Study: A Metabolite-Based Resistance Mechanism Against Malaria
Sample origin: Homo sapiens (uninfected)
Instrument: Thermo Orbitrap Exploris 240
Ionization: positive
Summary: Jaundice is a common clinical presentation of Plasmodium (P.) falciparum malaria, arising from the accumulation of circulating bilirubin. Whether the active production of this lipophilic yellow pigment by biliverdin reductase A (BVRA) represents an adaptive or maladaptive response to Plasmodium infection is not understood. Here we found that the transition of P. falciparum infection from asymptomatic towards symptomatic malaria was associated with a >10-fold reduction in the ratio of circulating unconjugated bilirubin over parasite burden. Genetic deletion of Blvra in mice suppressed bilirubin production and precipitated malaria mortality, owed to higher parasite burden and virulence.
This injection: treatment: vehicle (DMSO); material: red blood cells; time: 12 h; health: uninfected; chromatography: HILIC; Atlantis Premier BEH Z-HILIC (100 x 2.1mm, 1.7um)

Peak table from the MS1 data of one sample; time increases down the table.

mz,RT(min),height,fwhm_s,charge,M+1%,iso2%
305.1564,1.43,7.7e4,3,-,-,-
171.1206,1.43,7.6e4,3,-,-,-
540.4459,1.43,7.3e4,25,-,-,-
269.2584,1.43,7.2e4,3,-,-,-
296.2063,1.43,6.7e4,5,-,-,-
456.3311,1.43,6.6e4,6,-,-,-
358.2947,1.43,6.5e4,5,-,-,-
316.2476,1.43,6.1e4,7,-,-,-
131.1621,1.45,5.3e5,4,-,-,-
664.1597,1.45,6.3e4,28,-,-,-
212.1488,1.46,4.9e5,5,1,8,-
233.0782,1.46,4.1e5,5,1,10,-
217.1042,1.46,4.1e5,5,-,-,-
89.0595,1.46,1.7e5,5,-,-,-
133.0857,1.46,1.6e5,5,-,-,-
177.1118,1.46,1.3e5,5,-,-,-
283.1905,1.46,1.0e5,6,-,-,-
182.1900,1.46,1.0e5,9,-,-,-
512.4147,1.46,1.0e5,206,-,-,-
194.1171,1.46,9.6e4,7,-,-,-
230.2475,1.46,7.2e4,8,-,-,-
284.1870,1.48,4.0e5,5,1,13,-
68.4642,1.48,3.5e5,3,-,-,-
186.2212,1.48,2.5e5,5,-,-,-
438.3781,1.48,1.6e5,232,-,-,-
68.5753,1.48,9.6e4,8,-,-,-
261.1112,1.48,7.2e4,4,-,-,-
697.2105,1.49,2.0e5,5,1,42,-
298.1855,1.49,7.2e4,9,-,-,-
90.0547,1.51,2.2e5,78,-,-,-
690.1083,1.51,1.6e5,34,-,-,-
468.3886,1.51,1.2e5,243,-,-,-
288.2164,1.51,1.2e5,4,-,-,-
452.3937,1.51,1.1e5,107,-,-,-
614.4822,1.51,6.0e4,112,-,-,-
442.3365,1.51,5.9e4,18,-,-,-
391.1493,1.52,2.3e5,7,1,25,-
408.3676,1.52,1.1e5,27,1,41,-
404.3111,1.52,9.4e4,7,-,-,-
735.2691,1.52,7.4e4,9,-,-,-
246.2422,1.52,7.2e4,5,-,-,-
420.3312,1.52,7.2e4,57,-,-,-
692.1056,1.52,6.0e4,21,-,-,-
681.4819,1.52,5.9e4,24,-,-,-
669.1784,1.54,3.7e5,6,1,40,31
661.2332,1.54,3.3e5,6,1,38,-
114.0660,1.54,2.9e5,109,-,-,-
341.2428,1.54,2.0e5,5,1,24,-
68.6873,1.54,1.9e5,9,-,-,-
526.4304,1.54,1.4e5,128,-,-,-
803.2957,1.54,1.4e5,6,-,-,-
686.1687,1.54,1.4e5,18,-,-,-
556.4410,1.54,9.3e4,19,-,-,-
570.4563,1.54,9.3e4,55,-,-,-
698.0897,1.54,9.1e4,6,-,-,-
705.2423,1.54,8.3e4,4,-,-,-
655.2068,1.54,8.3e4,17,1,43,-
779.1324,1.54,7.4e4,4,-,-,-
223.9432,1.54,6.8e4,7,-,-,-
76.0391,1.55,4.5e5,10,-,-,-
286.2008,1.55,3.6e5,4,-,-,-
132.1017,1.55,2.7e5,62,1,9,-
227.2114,1.55,2.4e5,4,-,-,-
617.2047,1.55,2.1e5,6,-,-,-
661.1733,1.55,1.9e5,12,1,68,-
68.2427,1.55,1.9e5,10,-,-,-
660.1656,1.55,1.6e5,6,-,-,-
154.0452,1.55,1.6e5,8,-,-,-
675.2115,1.55,1.5e5,12,1,38,-
407.1441,1.55,1.3e5,5,-,-,-
384.2949,1.55,8.9e4,226,-,-,-
698.1414,1.55,7.2e4,10,-,-,-
288.2529,1.55,7.1e4,9,-,-,-
73.0229,1.55,6.7e4,6,-,-,-
494.1910,1.55,6.4e4,5,-,-,-
584.4719,1.55,6.1e4,30,-,-,-
154.0430,1.55,6.0e4,8,-,-,-
674.2164,1.55,5.8e4,9,-,-,-
77.1326,1.57,5.6e5,5,-,-,-
202.1798,1.57,4.9e5,3,-,-,-
301.1177,1.57,4.2e5,3,-,-,-
168.1227,1.57,4.1e5,3,-,-,-
243.2063,1.57,3.5e5,6,-,-,-
173.0781,1.57,3.4e5,4,-,-,-
139.1227,1.57,3.3e5,4,-,-,-
452.3125,1.57,3.3e5,3,-,-,-
379.1493,1.57,3.2e5,4,-,-,-
120.0475,1.57,2.9e5,4,-,-,-
189.0520,1.57,2.5e5,3,-,-,-
316.2112,1.57,1.8e5,6,-,-,-
198.0757,1.57,1.8e5,3,-,-,-
395.1441,1.57,1.8e5,3,-,-,-
219.1739,1.57,1.6e5,5,-,-,-
77.2441,1.57,1.4e5,5,-,-,-
544.2280,1.57,1.1e5,3,-,-,-
173.1070,1.57,1.1e5,6,-,-,-
239.1022,1.57,1.1e5,5,-,-,-
144.0653,1.57,1.0e5,64,-,-,-
576.2547,1.57,9.7e4,5,-,-,-
494.3595,1.57,9.6e4,3,-,-,-
244.1903,1.57,8.7e4,19,-,-,-
632.1692,1.57,7.8e4,12,-,-,-
663.4520,1.57,6.7e4,8,-,-,-
200.2005,1.57,5.8e4,9,-,-,-
482.3232,1.58,5.9e5,4,-,-,-
520.3389,1.58,5.6e5,4,-,-,-
480.3439,1.58,5.4e5,4,-,-,-
482.3595,1.58,5.2e5,4,-,-,-
616.2087,1.58,4.6e5,5,1,42,-
128.1431,1.58,3.2e5,3,-,-,-
494.3228,1.58,2.7e5,4,-,-,-
487.3515,1.58,2.4e5,3,-,-,-
468.3438,1.58,2.3e5,4,-,-,-
125.1071,1.58,1.1e5,3,-,-,-
680.4784,1.58,1.1e5,83,-,-,-
166.0859,1.58,8.4e4,7,-,-,-
184.1692,1.60,2.1e5,3,-,-,-
706.2187,1.60,1.6e5,13,1,51,-
660.2123,1.60,1.1e5,12,1,51,-
720.2338,1.60,9.9e4,11,1,66,-
682.1678,1.60,9.3e4,14,-,-,-
319.1217,1.60,7.9e4,4,-,-,-
194.1171,1.61,1.7e5,6,-,-,-
706.1443,1.61,7.0e4,31,-,-,-
146.1537,1.63,2.4e5,5,-,-,-
84.0806,1.63,1.8e5,119,-,-,-
293.1491,1.63,9.8e4,5,-,-,-
171.1489,1.65,2.9e5,18,-,-,-
674.1340,1.65,1.4e5,38,1,36,-
306.1477,1.65,7.1e4,6,-,-,-
121.0394,1.66,3.9e5,4,-,-,-
651.1443,1.66,3.0e5,44,-,-,-
183.0760,1.68,8.7e4,4,-,-,-
334.2218,1.68,7.2e4,6,-,-,-
76.0391,1.69,3.3e5,7,-,-,-
194.1172,1.71,2.0e5,6,-,-,-
652.1479,1.72,1.2e5,43,-,-,-
691.1119,1.72,7.2e4,20,-,-,-
102.1275,1.74,3.5e5,6,1,9,-
835.2856,1.74,1.5e5,7,1,49,-
653.1396,1.74,8.9e4,49,-,-,-
184.9852,1.75,2.3e5,25,-,-,-
88.1119,1.78,6.6e4,7,-,-,-
111.0914,1.80,2.8e5,54,-,-,-
171.1488,1.80,2.7e5,5,-,-,-
194.1172,1.80,1.8e5,4,-,-,-
170.0694,1.80,6.3e4,15,-,-,-
200.0914,1.81,9.4e4,6,-,-,-
184.0964,1.81,8.3e4,7,-,-,-
783.2334,1.83,4.7e5,13,1,50,14
168.0683,1.83,1.4e5,6,-,-,-
118.1224,1.83,1.1e5,6,-,-,-
168.0708,1.83,9.2e4,5,-,-,-
212.0721,1.86,1.7e5,15,1,9,-
293.1492,1.86,1.3e5,6,1,14,-
68.4638,1.86,8.5e4,18,-,-,-
61.0476,1.89,1.7e5,63,-,-,-
184.0965,1.89,1.4e5,9,-,-,-
168.0613,1.89,8.0e4,7,-,-,-
697.2098,1.89,6.5e4,41,-,-,-
171.1488,1.91,3.1e5,5,-,-,-
194.1172,1.91,2.1e5,10,-,-,-
266.1131,1.91,8.3e4,12,-,-,-
176.0736,1.94,5.2e5,9,1,8,5
377.1337,1.94,5.8e4,14,-,-,-
180.0807,1.95,6.0e5,9,1,4,6
230.0953,1.95,1.2e5,6,-,-,-
258.1695,1.98,2.7e5,8,1,13,-
266.1383,1.98,1.4e5,10,-,-,-
314.1804,2.00,1.4e5,15,1,15,-
616.1635,2.03,3.2e5,8,-,-,-
194.1171,2.03,1.9e5,4,-,-,-
160.1078,2.03,9.8e4,7,-,-,-
353.0472,2.08,8.4e4,8,1,19,-
97.0758,2.09,2.7e5,17,-,-,-
194.1172,2.09,2.0e5,4,-,-,-
116.1067,2.09,7.0e4,14,-,-,-
267.1450,2.09,6.2e4,11,-,-,-
76.0391,2.11,2.9e5,9,-,-,-
244.1539,2.11,2.5e5,13,1,15,-
380.2554,2.11,6.7e4,17,-,-,-
692.1844,2.12,1.2e5,6,1,51,-
171.1489,2.15,2.9e5,21,-,-,-
616.2086,2.17,1.1e5,20,-,-,-
274.1391,2.17,6.2e4,10,-,-,-
194.1172,2.19,2.1e5,7,-,-,-
100.1118,2.19,1.7e5,57,-,-,-
118.0860,2.20,2.2e5,51,-,-,-
152.0703,2.26,2.3e5,17,1,9,-
194.1172,2.26,2.2e5,15,-,-,-
184.9852,2.26,2.0e5,44,-,-,-
120.0653,2.26,1.4e5,10,-,-,-
136.0615,2.28,9.2e4,26,-,-,-
347.1232,2.29,1.8e5,16,1,23,-
275.1097,2.29,6.4e4,18,-,-,-
76.0391,2.32,3.0e5,17,-,-,-
281.1047,2.32,2.6e5,12,1,17,29
298.1855,2.32,7.6e4,21,-,-,-
348.1072,2.36,5.8e4,14,-,-,-
139.0500,2.37,3.7e5,9,1,7,-
192.1591,2.42,7.4e4,17,-,-,-
374.3007,2.43,8.2e4,60,-,-,-
208.1329,2.46,1.8e5,14,1,10,-
200.0849,2.49,2.5e5,11,1,9,-
134.1173,2.52,3.5e5,5,-,-,-
171.1489,2.52,2.8e5,7,-,-,-
118.0860,2.52,2.4e5,10,-,-,-
196.9832,2.52,8.7e4,18,-,-,-
296.0691,2.57,1.4e5,14,-,-,-
295.1647,2.59,6.7e4,13,-,-,-
311.0397,2.60,1.2e5,13,-,-,-
195.0986,2.60,8.8e4,15,-,-,-
231.0835,2.60,8.3e4,16,-,-,-
274.9265,2.60,6.2e4,11,-,-,-
290.1958,2.60,6.2e4,18,-,-,-
274.0811,2.60,5.8e4,12,-,-,-
138.0425,2.62,5.0e5,14,1,6,-
76.0391,2.62,3.3e5,14,-,-,-
137.0497,2.62,2.4e5,6,-,-,-
258.9526,2.62,1.1e5,10,-,-,-
752.2136,2.63,5.4e5,14,1,47,11
160.0308,2.63,1.9e5,15,-,-,-
94.0649,2.63,9.9e4,4,-,-,-
375.0089,2.63,5.9e4,11,-,-,-
251.1386,2.65,2.8e5,14,1,16,-
86.0962,2.65,8.4e4,88,-,-,-
162.1293,2.66,1.1e5,16,-,-,-
118.0609,2.66,6.4e4,15,-,-,-
137.0491,2.69,2.5e5,11,-,-,-
158.1537,2.69,1.3e5,20,1,14,-
118.0860,2.71,2.5e5,40,-,-,-
61.0476,2.71,1.7e5,23,-,-,-
265.1179,2.71,1.2e5,17,-,-,-
160.1137,2.71,7.0e4,11,-,-,-
171.1489,2.72,2.7e5,10,-,-,-
337.1324,2.72,2.5e5,15,1,18,-
181.0094,2.72,8.1e4,19,-,-,-
302.1957,2.72,7.1e4,15,-,-,-
94.0649,2.76,4.9e5,12,1,7,-
209.1016,2.77,6.6e4,18,-,-,-
130.1588,2.80,2.6e5,16,-,-,-
226.1005,2.80,2.5e5,18,1,12,6
228.1954,2.82,2.4e5,151,-,-,-
132.1017,2.83,2.0e5,45,-,-,-
172.1329,2.85,2.7e5,73,-,-,-
651.1444,2.86,2.1e5,11,1,39,33
171.1489,2.88,2.7e5,12,-,-,-
90.0547,2.89,1.5e5,35,-,-,-
163.1227,2.89,1.2e5,18,-,-,-
214.1183,2.89,5.8e4,15,-,-,-
76.0391,2.91,3.1e5,16,-,-,-
200.0849,2.93,3.6e5,12,1,10,-
247.1334,2.93,1.5e5,17,-,-,-
167.0924,2.97,1.0e5,22,-,-,-
194.1172,2.99,2.1e5,14,-,-,-
76.0391,3.02,3.0e5,9,-,-,-
248.1411,3.02,2.7e5,8,-,-,-
83.0602,3.03,3.1e5,37,-,-,-
247.1520,3.03,2.9e5,17,-,-,-
246.1867,3.03,8.8e4,17,-,-,-
245.1280,3.05,5.4e5,16,1,14,14
862.3114,3.05,1.7e5,14,1,64,23
306.2000,3.05,6.1e4,15,-,-,-
114.0659,3.06,4.1e5,7,-,-,-
269.1255,3.06,3.1e5,17,1,17,-
285.0994,3.06,2.4e5,15,1,13,-
291.1334,3.08,1.1e5,15,-,-,-
261.1228,3.08,8.3e4,17,-,-,-
130.0642,3.08,6.8e4,11,-,-,-
201.1383,3.10,3.5e5,17,1,14,-
248.1412,3.10,2.7e5,9,1,9,10
276.1800,3.10,2.4e5,18,-,-,-
493.2800,3.10,1.9e5,12,1,34,-
247.1544,3.10,1.2e5,13,-,-,-
61.7863,3.10,8.1e4,18,-,-,-
305.1966,3.11,3.4e5,15,-,-,-
247.1370,3.11,3.3e5,16,-,-,-
291.1810,3.11,1.2e5,15,-,-,-
172.1329,3.13,2.4e5,15,-,-,-
247.1568,3.13,6.6e4,17,-,-,-
212.1641,3.13,5.8e4,32,-,-,-
130.1588,3.14,2.8e5,24,-,-,-
184.9852,3.14,2.3e5,62,-,-,-
171.1489,3.16,2.9e5,16,-,-,-
218.1308,3.16,2.0e5,8,-,-,-
240.1016,3.16,1.1e5,19,-,-,-
360.2023,3.16,8.9e4,6,-,-,-
218.1278,3.17,9.5e4,8,-,-,-
174.1485,3.17,8.9e4,21,-,-,-
285.1204,3.17,7.4e4,27,-,-,-
218.1312,3.23,3.5e5,13,-,-,-
219.1355,3.25,1.4e5,22,-,-,-
85.0282,3.27,6.2e4,18,-,-,-
185.1281,3.28,8.5e4,20,-,-,-
218.1318,3.31,3.3e5,14,-,-,-
111.0914,3.31,2.6e5,78,-,-,-
69.0446,3.33,6.2e4,20,-,-,-
218.1452,3.34,3.6e5,19,1,9,91
218.1323,3.34,3.4e5,10,-,-,-
104.1067,3.34,1.8e5,4,-,-,-
61.0840,3.34,8.2e4,15,-,-,-
60.0806,3.36,3.3e5,11,-,-,-
172.1329,3.36,2.0e5,30,-,-,-
218.1492,3.36,8.3e4,18,-,-,-
61.0476,3.39,1.7e5,20,-,-,-
194.1172,3.42,1.9e5,10,-,-,-
708.5100,3.47,8.7e4,49,-,-,-
76.0391,3.48,3.0e5,12,-,-,-
224.1641,3.50,7.4e4,18,-,-,-
147.1173,3.51,1.8e5,23,-,-,-
190.1071,3.53,5.1e5,24,1,9,-
171.1489,3.53,2.5e5,18,-,-,-
279.1335,3.54,6.3e4,22,-,-,-
79.0210,3.59,5.9e5,22,-,-,-
61.0476,3.61,1.7e5,21,-,-,-
84.0805,3.61,1.4e5,73,-,-,-
195.1223,3.64,2.7e5,8,-,-,-
104.1002,3.64,1.5e5,5,-,-,-
276.1008,3.67,9.4e4,25,-,-,-
207.2063,3.67,7.3e4,15,-,-,-
284.2062,3.68,1.2e5,30,-,-,-
104.1213,3.73,1.6e5,6,-,-,-
104.0925,3.73,1.5e5,14,-,-,-
130.0972,3.77,9.1e4,20,-,-,-
243.1827,3.79,8.5e4,15,-,-,-
171.1488,3.82,2.4e5,6,-,-,-
105.1129,3.84,1.2e5,6,-,-,-
104.1238,3.84,6.5e4,21,-,-,-
237.0462,3.87,1.3e5,18,-,-,-
708.5101,3.87,8.0e4,56,-,-,-
61.0476,3.90,1.4e5,62,-,-,-
214.1434,3.90,1.4e5,16,1,16,-
171.1489,3.91,2.6e5,18,-,-,-
76.0391,3.93,2.9e5,15,-,-,-
198.1485,3.93,9.0e4,31,1,15,-
83.0601,3.96,2.4e5,66,-,-,-
292.0957,3.99,7.2e4,15,-,-,-
194.1172,4.01,1.9e5,23,-,-,-
160.1285,4.01,8.6e4,6,-,-,-
160.1291,4.01,6.0e4,6,-,-,-
130.1587,4.02,2.7e5,66,-,-,-
160.1283,4.02,6.1e4,9,-,-,-
281.1491,4.04,8.5e4,23,-,-,-
206.1205,4.10,1.2e5,25,-,-,-
273.1381,4.13,1.4e5,64,-,-,-
137.0455,4.14,2.7e5,23,-,-,-
174.1484,4.14,8.2e4,26,-,-,-
101.0594,4.16,2.4e5,26,-,-,-
287.1537,4.16,7.8e4,51,-,-,-
269.0876,4.18,2.8e5,19,-,-,-
118.0860,4.18,2.7e5,21,-,-,-
374.3005,4.18,2.2e5,16,1,22,-
393.3383,4.18,9.8e4,30,1,28,-
168.0652,4.18,9.7e4,60,-,-,-
161.1301,4.18,7.0e4,23,-,-,-
654.1307,4.18,6.5e4,15,1,49,28
375.3210,4.19,1.5e5,20,1,25,-
291.0695,4.19,1.3e5,20,-,-,-
307.0433,4.19,1.2e5,20,-,-,-
651.1441,4.19,9.3e4,14,1,37,28
201.9753,4.19,9.2e4,12,-,-,-
259.1225,4.19,7.1e4,51,-,-,-
114.0659,4.21,2.0e5,11,-,-,-
160.1286,4.24,1.6e5,11,-,-,-
160.1363,4.24,1.4e5,17,-,-,-
79.0210,4.25,3.5e5,19,-,-,-
152.1471,4.25,8.0e4,11,-,-,-
90.0911,4.28,3.5e5,5,-,-,-
111.0914,4.28,2.5e5,28,-,-,-
152.1179,4.30,7.8e4,33,-,-,-
194.1171,4.31,1.8e5,8,-,-,-
160.1294,4.31,1.1e5,7,-,-,-
194.1171,4.45,2.0e5,10,-,-,-
365.1270,4.45,1.2e5,45,1,20,-
184.1076,4.47,6.4e4,15,-,-,-
195.1223,4.50,4.5e5,82,-,-,-
132.1016,4.53,3.7e5,16,-,-,-
194.1171,4.56,1.8e5,5,-,-,-
79.0210,4.58,2.9e5,5,-,-,-
114.0659,4.58,2.0e5,18,-,-,-
260.1234,4.58,7.5e4,20,-,-,-
76.0391,4.59,3.0e5,40,-,-,-
204.1159,4.59,9.8e4,7,-,-,-
111.0914,4.61,2.7e5,27,-,-,-
118.0860,4.62,3.1e5,28,1,6,-
194.1171,4.62,1.9e5,14,-,-,-
707.4895,4.62,1.0e5,63,1,44,14
204.1163,4.65,2.0e5,6,-,-,-
60.0442,4.67,5.8e5,9,-,-,-
204.1129,4.67,9.8e4,11,-,-,-
246.0902,4.70,3.1e5,20,1,12,-
171.1027,4.70,1.6e5,7,-,-,-
86.0962,4.72,5.1e5,5,-,-,-
133.1050,4.72,2.2e5,6,-,-,-
382.1787,4.72,8.8e4,23,-,-,-
204.1162,4.73,3.5e5,7,-,-,-
188.1278,4.75,1.5e5,64,1,18,-
172.1010,4.75,5.9e4,7,-,-,-
706.2178,4.76,7.8e4,19,1,32,-
171.1027,4.78,3.4e5,5,-,-,-
